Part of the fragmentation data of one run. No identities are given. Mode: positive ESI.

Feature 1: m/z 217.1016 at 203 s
+, ≤ 5 %:
200.9356 / 175.2198 / 105.0122 / 147.0491 / 155.9542 / 185.0129
++, 5–25 %:
155.1889 / 208.1753 / 194.1172 / 182.0306 / 111.0462
+++, 25–60 %:
200.1126 / 175.9943
++++, > 60 %:
199.1448 / 173.1091

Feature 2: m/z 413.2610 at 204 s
+, ≤ 5 %:
302.2080 / 394.6956 / 355.1483 / 385.2827 / 382.4401 / 302.9081 / 111.0147 / 313.1476 / 377.4165 / 331.7805 / 350.9296 / 396.3679 / 392.0228 / 404.1978 / 399.1039 / 370.1306
++, 5–25 %:
255.1236 / 301.1926 / 327.9858 / 368.9758 / 287.2825 / 273.1286 / 128.9814 / 329.0630 / 381.0035 / 367.3018
+++, 25–60 %:
269.1497
++++, > 60 %:
413.2599

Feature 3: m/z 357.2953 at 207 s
+, ≤ 5 %:
339.1795 / 341.1130 / 295.1469
++, 5–25 %:
132.9962 / 227.0820 / 340.1205
+++, 25–60 %:
114.9853
++++, > 60 %:
245.1329

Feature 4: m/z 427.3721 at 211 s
+, ≤ 5 %:
147.0632
++, 5–25 %:
348.0647 / 101.0583 / 269.2067
+++, 25–60 %:
111.0425 / 129.0527
++++, > 60 %:
136.0597

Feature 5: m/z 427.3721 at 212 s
+, ≤ 5 %:
410.0927 / 409.0526 / 298.0080 / 141.1358 / 111.0730
++, 5–25 %:
129.0132 / 135.9970 / 348.1194
+++, 25–60 %:
287.1965
++++, > 60 %:
269.1442

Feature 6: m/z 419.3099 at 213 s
+, ≤ 5 %:
71.0677 / 402.9758 / 358.6941 / 320.9770 / 167.0463 / 355.9464 / 374.9098 / 333.0074 / 334.8846 / 346.9880 / 391.3137
++, 5–25 %:
401.0780 / 148.9750 / 274.1432 / 402.0042
+++, 25–60 %:
127.1586 / 293.2024
++++, > 60 %:
275.1337

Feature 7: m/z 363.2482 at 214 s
+, ≤ 5 %:
346.1732 / 319.1377 / 275.0405 / 273.0350 / 321.0114 / 305.1024 / 152.0548 / 301.9498
++, 5–25 %:
148.9525 / 345.0857
+++, 25–60 %:
265.1589
++++, > 60 %:
247.0581

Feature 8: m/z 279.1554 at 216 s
+, ≤ 5 %:
243.1645 / 209.1170 / 235.0506 / 223.0952 / 169.0954 / 165.0276
++, 5–25 %:
149.0493 / 167.0687 / 219.0732 / 262.0670 / 233.2611 / 179.1078 / 175.1741 / 195.0632
+++, 25–60 %:
261.1566
++++, > 60 %:
205.0779

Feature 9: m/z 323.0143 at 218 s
+, ≤ 5 %:
182.9963 / 207.0817 / 139.1314 / 249.1091
++, 5–25 %:
212.9239 / 99.1230 / 277.1428 / 239.1181 / 279.1550 / 100.9823 / 143.0843 / 262.9940 / 247.2734 / 161.9862 / 280.1164 / 189.0870 / 290.9420 / 295.1479 / 220.1507 / 221.2628 / 111.1008 / 292.9049 / 242.9830 / 205.2414
+++, 25–60 %:
208.8978 / 306.1750
++++, > 60 %:
305.2218 / 210.9382

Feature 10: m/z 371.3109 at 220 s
+, ≤ 5 %:
277.8060 / 329.0762 / 281.0435 / 270.8691 / 97.1106 / 270.7826 / 327.6870 / 172.9671 / 159.8387 / 212.9986 / 205.2000 / 312.6670
++, 5–25 %:
101.0584 / 177.1095 / 147.0629 / 266.9959 / 258.8611 / 116.9661 / 100.1106
+++, 25–60 %:
111.0425 / 195.0328 / 136.0596
++++, > 60 %:
133.0840 / 355.0648 / 285.0056 / 129.0527

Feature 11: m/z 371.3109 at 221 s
+, ≤ 5 %:
354.2554 / 177.0856 / 133.0450 / 356.1729 / 111.0571 / 283.1497
++, 5–25 %:
241.1415 / 129.0302 / 146.9700 / 353.2179
+++, 25–60 %:
259.2004
++++, > 60 %:
355.0504

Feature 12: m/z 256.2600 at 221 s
+, ≤ 5 %:
113.0694 / 142.0955 / 102.0900 / 238.1399
++, 5–25 %:
224.1724
++++, > 60 %:
256.2599

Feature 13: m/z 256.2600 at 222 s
+, ≤ 5 %:
100.0612 / 167.9559 / 212.2426 / 149.1249 / 125.0540 / 185.0595 / 229.0840 / 114.9710 / 153.1939 / 210.2148 / 158.1081 / 151.1097
++, 5–25 %:
225.2602 / 196.1367 / 220.2258 / 200.1565 / 214.0824 / 143.1562
+++, 25–60 %:
238.2690 / 239.2322
++++, > 60 %:
224.1671

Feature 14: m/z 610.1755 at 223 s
+, ≤ 5 %:
167.0536 / 133.0840 / 100.1108 / 225.0396
++, 5–25 %:
285.0055 / 149.0426 / 299.0573 / 400.9796 / 281.0469 / 239.0915 / 415.0321 / 266.9942 / 344.9716 / 418.9897
+++, 25–60 %:
221.0809
++++, > 60 %:
355.0649

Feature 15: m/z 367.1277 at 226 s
+, ≤ 5 %:
232.0395 / 340.0612 / 113.9982 / 349.1994
++, 5–25 %:
208.0336 / 335.0744 / 309.0070
++++, > 60 %:
159.9905

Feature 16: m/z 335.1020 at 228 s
+, ≤ 5 %:
303.2207 / 215.0724 / 277.1339 / 216.1283
++, 5–25 %:
317.2156 / 217.0821
+++, 25–60 %:
175.9831
++++, > 60 %:
159.9599

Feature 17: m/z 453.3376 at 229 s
+, ≤ 5 %:
209.1617 / 340.2545 / 228.1564 / 114.0899 / 210.0474
++, 5–25 %:
322.2441
++++, > 60 %:
453.3369 / 435.3263

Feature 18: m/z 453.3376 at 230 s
+, ≤ 5 %:
436.1940 / 340.3116 / 288.0955
++, 5–25 %:
453.3365 / 322.2771
++++, > 60 %:
435.3104

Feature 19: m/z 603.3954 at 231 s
+, ≤ 5 %:
541.1902 / 566.9673 / 248.9527 / 502.8642 / 483.4031 / 269.2559 / 415.1082 / 416.1199 / 471.7658 / 571.5732 / 512.8965 / 541.9086 / 203.1603 / 407.1431 / 473.2817 / 455.2098
++, 5–25 %:
585.2850 / 586.2990 / 439.1497 / 438.1299 / 504.6623 / 505.3910 / 594.6977 / 568.3855 / 559.1365 / 518.1882 / 560.1525
++++, > 60 %:
545.2951

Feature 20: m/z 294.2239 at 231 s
+, ≤ 5 %:
136.0608 / 156.9963 / 280.9695 / 227.0702
++, 5–25 %:
224.1718 / 136.0716 / 154.0955 / 114.0900 / 270.9705 / 142.0959 / 224.1001 / 180.9757
++++, > 60 %:
100.1108

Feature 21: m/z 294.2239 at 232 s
++, 5–25 %:
267.0334 / 247.9887 / 250.1085 / 238.1111 / 266.1552 / 174.1610 / 179.0674 / 142.0358 / 231.8561 / 235.0961 / 252.9498 / 267.7697 / 175.0948 / 177.1015 / 230.2166 / 205.0572 / 221.9598 / 102.0155
+++, 25–60 %:
180.9770 / 212.2704 / 235.9876 / 210.0801 / 234.1188 / 277.1335 / 136.0313
++++, > 60 %:
224.1160 / 276.2616 / 195.0775

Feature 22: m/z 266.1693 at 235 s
+, ≤ 5 %:
210.0488 / 208.0107 / 168.9924 / 175.0787 / 152.9055 / 216.0864 / 221.1453 / 149.9631 / 135.8951
++, 5–25 %:
220.1462 / 224.9263 / 207.1119 / 230.1091 / 223.1313 / 238.1765 / 218.0146 / 124.9548 / 111.0922 / 192.0891 / 196.1554 / 164.0045 / 148.8492 / 206.2043 / 127.1013 / 156.2022
+++, 25–60 %:
234.2214 / 249.1208
++++, > 60 %:
248.1895

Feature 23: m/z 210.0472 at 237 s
++, 5–25 %:
165.9929 / 151.1222 / 165.1845 / 135.1106 / 174.1124 / 178.1871 / 152.1932 / 140.1694 / 168.1775 / 146.0283 / 153.0801
++++, > 60 %:
192.1945 / 193.1563

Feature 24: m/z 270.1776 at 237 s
+, ≤ 5 %:
229.9202 / 125.0773 / 230.9237 / 181.0311 / 225.1453 / 159.9931 / 153.0886 / 124.0735
++, 5–25 %:
231.9183 / 172.0775 / 197.0776 / 171.0737 / 241.9144 / 169.0843
++++, > 60 %:
201.1038 / 200.0999

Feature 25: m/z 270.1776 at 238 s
+, ≤ 5 %:
169.1323 / 229.9830 / 195.1353 / 188.0793 / 213.1527 / 189.1697 / 171.0891 / 214.9967
++, 5–25 %:
254.1265 / 197.0591 / 212.0922 / 239.1124 / 235.1565
+++, 25–60 %:
200.1689 / 253.1271 / 225.1778
++++, > 60 %:
201.0856

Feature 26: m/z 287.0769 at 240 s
+, ≤ 5 %:
257.1467 / 245.9506 / 142.0277 / 129.0107 / 207.0786 / 202.1432 / 265.7356 / 201.0750 / 251.2233 / 213.1834 / 97.0285 / 227.8354 / 138.9886 / 142.8734 / 200.0857
++, 5–25 %:
255.0797 / 226.9886 / 270.2021 / 243.9798 / 224.8742
+++, 25–60 %:
269.2076
++++, > 60 %:
177.0761

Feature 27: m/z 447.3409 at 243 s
++, 5–25 %:
383.0717 / 348.9016 / 405.2757 / 387.0612 / 362.0835 / 411.2048 / 397.0259 / 317.6751 / 389.2915 / 316.3367 / 326.1297 / 412.3447 / 386.2837 / 430.0448 / 403.1935 / 357.1466 / 313.2241 / 398.8994 / 415.0548 / 409.0495 / 385.0743 / 330.1017
+++, 25–60 %:
438.7905 / 307.2589
++++, > 60 %:
289.1824 / 429.1637 / 431.1727 / 141.1447

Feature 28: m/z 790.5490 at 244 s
+, ≤ 5 %:
763.3878 / 624.1372 / 616.8799 / 703.7098 / 625.1674 / 764.2577 / 729.2240 / 699.6703 / 640.8387
++, 5–25 %:
606.4436 / 761.4066 / 746.7548 / 603.2031 / 659.8744 / 677.0072 / 527.0357 / 532.0281 / 618.5475 / 620.7986 / 607.3761 / 694.1975 / 710.7096 / 753.7224 / 636.9001 / 706.0675 / 649.1633 / 715.0072
++++, > 60 %:
605.6607

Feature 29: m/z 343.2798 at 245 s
++, 5–25 %:
255.0753 / 283.3381 / 101.0083 / 251.2037 / 267.0871 / 312.1509 / 281.3081 / 225.0802 / 211.1788 / 299.1249 / 257.7891 / 297.1488 / 261.0331 / 315.2071 / 329.9738 / 302.6923 / 271.0504 / 300.9505
+++, 25–60 %:
240.2066 / 119.0148 / 326.1688 / 273.1427 / 213.1718 / 308.2798 / 269.1879 / 243.1353
++++, > 60 %:
231.1062 / 325.1614

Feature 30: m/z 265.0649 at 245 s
+, ≤ 5 %:
206.1379 / 247.2378 / 216.9726 / 116.0513 / 207.1206 / 179.0627 / 224.9755 / 95.0843 / 149.1303 / 191.1246
++, 5–25 %:
220.0872 / 188.9795 / 123.0772 / 247.0542
+++, 25–60 %:
222.9733 / 237.1137 / 122.0696 / 223.9747
++++, > 60 %:
265.0646

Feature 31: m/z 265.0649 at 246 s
+, ≤ 5 %:
177.1300 / 183.1116 / 161.1161 / 149.1491 / 193.2344 / 131.0474 / 207.1156 / 219.1622 / 133.0189 / 155.1218 / 135.1360 / 109.1330 / 233.1773 / 248.0216 / 194.1203 / 208.1908 / 165.0595 / 222.0653 / 246.3054 / 95.0752
++, 5–25 %:
237.1961 / 229.2065
+++, 25–60 %:
206.1180
++++, > 60 %:
247.1008

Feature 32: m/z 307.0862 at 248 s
+, ≤ 5 %:
247.9917 / 113.1046 / 179.1928 / 265.3189 / 235.1901 / 174.1488 / 187.0959 / 245.9342
++, 5–25 %:
275.1713 / 233.1060 / 264.2083 / 248.8414 / 236.2319 / 279.2739 / 210.9844 / 271.1861 / 83.0680 / 164.8573 / 262.8249 / 294.9693 / 288.0011
++++, > 60 %:
289.1932 / 246.9914

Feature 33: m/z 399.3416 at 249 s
+, ≤ 5 %:
294.3061 / 315.1422 / 367.3237 / 339.1378 / 355.1293 / 177.0540 / 111.1040 / 355.9601 / 153.1280 / 267.1198 / 359.0837 / 364.2221
++, 5–25 %:
273.2396 / 128.9954 / 381.2832 / 199.0887 / 382.1088
++++, > 60 %:
255.1249 / 299.1201

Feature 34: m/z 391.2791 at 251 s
+, ≤ 5 %:
373.1136 / 260.2839 / 277.9986
++, 5–25 %:
261.0837 / 113.0328 / 166.9773 / 71.0868
++++, > 60 %:
279.0797 / 148.9464

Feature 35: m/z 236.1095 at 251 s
+, ≤ 5 %:
218.1143 / 154.1203 / 190.1205 / 218.1501 / 168.0749
++, 5–25 %:
189.8785 / 171.8681 / 222.8893 / 194.8830 / 199.8741 / 227.9223 / 190.0231
+++, 25–60 %:
212.8940 / 159.0629
++++, > 60 %:
138.1258

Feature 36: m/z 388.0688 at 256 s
+, ≤ 5 %:
275.9227 / 352.2957 / 313.9677 / 360.9489 / 272.1764 / 244.1130 / 356.1135 / 358.7668 / 257.2744 / 345.7076 / 236.8723 / 258.1940 / 325.8218 / 351.6716 / 347.0954 / 357.9886 / 317.3495 / 341.3110 / 150.9528
++, 5–25 %:
353.3025 / 343.7942 / 379.0570 / 326.7004 / 325.0734 / 297.9412 / 303.0568
+++, 25–60 %:
370.0516
++++, > 60 %:
371.2521

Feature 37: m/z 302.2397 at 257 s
+, ≤ 5 %:
232.8208 / 132.9714 / 132.1128 / 253.1319
++, 5–25 %:
270.1685 / 232.0438 / 210.1857 / 258.1495 / 244.1145 / 257.2333 / 260.1325 / 242.1065 / 185.1142 / 183.9869 / 213.1808 / 248.2803 / 241.2210 / 137.0481
+++, 25–60 %:
284.1357
++++, > 60 %:
285.2645

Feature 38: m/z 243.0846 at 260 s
+, ≤ 5 %:
177.2166 / 187.0507 / 149.1044 / 127.1159 / 112.1398
++, 5–25 %:
110.0787 / 207.0976 / 183.2314 / 124.1284 / 189.1565 / 139.1064 / 140.9902 / 159.0111 / 198.1318 / 154.1541 / 181.0506 / 162.9818 / 157.1162 / 173.1924 / 185.1998 / 169.0581 / 87.1048 / 123.1444 / 126.1641
+++, 25–60 %:
226.2009 / 197.1655 / 168.1414
++++, > 60 %:
225.1350

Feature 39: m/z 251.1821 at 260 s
+, ≤ 5 %:
98.9827 / 233.1113 / 121.1000 / 193.0803 / 233.0312 / 95.0844 / 123.0791 / 209.0626 / 120.9798 / 106.8684 / 152.0595 / 119.0841 / 181.0941 / 212.9881 / 149.1298 / 97.0635 / 131.0479 / 184.0879
++, 5–25 %:
153.0674 / 117.0892 / 138.9907 / 223.9742 / 233.1866 / 209.9118 / 175.1317
+++, 25–60 %:
241.9837 / 237.9174
++++, > 60 %:
227.9219

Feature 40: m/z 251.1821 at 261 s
+, ≤ 5 %:
157.1750 / 152.9899 / 209.1547 / 123.0409 / 101.1198 / 181.0338 / 169.0612 / 149.1209 / 195.1070 / 192.0829 / 155.0492
++, 5–25 %:
135.0531 / 58.9692 / 205.1433 / 215.1711 / 234.0723 / 190.9801
+++, 25–60 %:
193.1050
++++, > 60 %:
117.0359 / 233.1010 / 175.0152

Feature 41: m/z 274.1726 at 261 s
+, ≤ 5 %:
169.9991 / 98.9740 / 147.1110 / 199.1412
++, 5–25 %:
116.0690 / 130.0845 / 185.1258 / 196.1093 / 242.1467 / 113.0696
+++, 25–60 %:
128.0688
++++, > 60 %:
274.1718 / 173.1258

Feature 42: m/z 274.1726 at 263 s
+, ≤ 5 %:
160.1971 / 238.2001 / 229.2136 / 243.1191 / 191.1200 / 129.1290 / 187.2285 / 171.9385 / 232.8775 / 210.2599
++, 5–25 %:
199.1047 / 231.1722 / 239.0569 / 256.1604 / 242.1392 / 147.0795 / 257.9050 / 246.2831 / 222.1693 / 198.1822
+++, 25–60 %:
128.0969
++++, > 60 %:
257.1550 / 173.0715

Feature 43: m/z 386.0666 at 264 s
++, 5–25 %:
284.0967 / 344.9958 / 349.9760 / 327.1666 / 154.9194 / 323.0675 / 343.9489 / 267.1622 / 354.2979 / 286.8495 / 325.2658 / 151.1178 / 104.1314 / 339.9818 / 328.2171 / 282.1815 / 170.1294 / 242.1911 / 261.1848 / 329.7005 / 255.3136 / 310.3604
+++, 25–60 %:
326.0190 / 377.4064 / 342.6730
++++, > 60 %:
367.3516 / 368.2217 / 369.3109

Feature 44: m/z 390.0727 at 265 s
+, ≤ 5 %:
256.1481 / 225.1480 / 358.0934 / 287.0350 / 324.2697 / 177.1686 / 274.2289 / 169.9025 / 333.1610 / 341.9371
++, 5–25 %:
327.0179 / 346.0563 / 354.4229 / 305.1217 / 355.2009 / 289.1827 / 363.0254 / 199.0721 / 327.9437 / 109.1017 / 348.9983 / 330.0849 / 320.2317 / 347.8669 / 357.1841
+++, 25–60 %:
371.9675 / 288.1967
++++, > 60 %:
373.1388

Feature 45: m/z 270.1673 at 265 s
+, ≤ 5 %:
124.0741 / 184.8857 / 225.0398 / 170.1154 / 179.0330 / 171.0742 / 112.9894 / 140.9886 / 230.9242
++, 5–25 %:
152.1048 / 252.1914 / 207.0298 / 211.9093 / 201.0435 / 181.0307
+++, 25–60 %:
200.1000 / 239.9156
++++, > 60 %:
229.9203

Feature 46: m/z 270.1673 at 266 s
+, ≤ 5 %:
242.0581 / 182.9909 / 235.1734 / 229.0460 / 226.0715 / 225.2172 / 170.0656 / 126.1117 / 214.2332 / 188.1761 / 224.2009
++, 5–25 %:
253.2153 / 227.1967 / 234.2443
+++, 25–60 %:
200.0190
++++, > 60 %:
252.1808

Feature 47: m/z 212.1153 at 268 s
+, ≤ 5 %:
130.1024 / 148.0866 / 124.1669 / 114.0904 / 156.0090 / 114.9818 / 152.0058 / 176.1089 / 119.0343 / 169.0812 / 110.1390 / 141.0632
++, 5–25 %:
184.1465 / 195.0967 / 192.9532 / 153.0898 / 177.1277 / 149.0251 / 154.2015 / 139.0395 / 166.1417
+++, 25–60 %:
194.1679
++++, > 60 %:
142.0397

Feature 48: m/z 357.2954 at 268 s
+, ≤ 5 %:
317.8520 / 298.8418 / 284.9698 / 128.9542 / 198.0495 / 169.9845 / 281.7639 / 237.9170 / 212.8534 / 345.3401
++, 5–25 %:
326.8489 / 227.9211
+++, 25–60 %:
115.0373 / 267.9637
++++, > 60 %:
316.8535

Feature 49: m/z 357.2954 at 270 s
+, ≤ 5 %:
315.9686 / 341.2038 / 348.7119 / 253.2035 / 71.0750 / 298.0522 / 299.0573 / 283.1532
++, 5–25 %:
339.1830 / 227.1563 / 133.0126 / 340.2389 / 297.0985
+++, 25–60 %:
114.9994
++++, > 60 %:
245.1831

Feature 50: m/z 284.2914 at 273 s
+, ≤ 5 %:
221.9061 / 243.1774 / 217.1895 / 222.8582 / 214.1018 / 200.1685 / 229.0552 / 219.9891 / 226.2417 / 211.9867 / 186.1088 / 228.0228
++, 5–25 %:
248.1861 / 210.2216 / 173.1862 / 224.0357 / 184.1116 / 276.0674 / 231.1027 / 256.3121 / 252.2365 / 225.2196 / 221.1292 / 249.1222 / 183.0289
+++, 25–60 %:
267.0753 / 239.1657
++++, > 60 %:
266.2250

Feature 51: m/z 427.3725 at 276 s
+, ≤ 5 %:
164.9177 / 99.1153 / 209.1450 / 106.8732 / 128.8493 / 348.0665 / 127.0211 / 340.0456 / 102.0037 / 117.9305 / 260.1360 / 117.0513
++, 5–25 %:
136.0596 / 147.0626 / 269.2076
+++, 25–60 %:
101.0583
++++, > 60 %:
111.0425 / 129.0527

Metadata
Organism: Homo sapiens
Instrument: LTQ Orbitrap Velos
Study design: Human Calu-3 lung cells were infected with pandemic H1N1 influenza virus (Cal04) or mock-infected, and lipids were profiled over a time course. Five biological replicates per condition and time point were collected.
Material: cultured lung cells, lipid extract
Treatment: pandemic H1N1 influenza virus (Cal04)
Method: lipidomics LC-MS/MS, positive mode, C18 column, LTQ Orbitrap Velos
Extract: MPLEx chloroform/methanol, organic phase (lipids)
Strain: Calu-3
Time: 36 h
Data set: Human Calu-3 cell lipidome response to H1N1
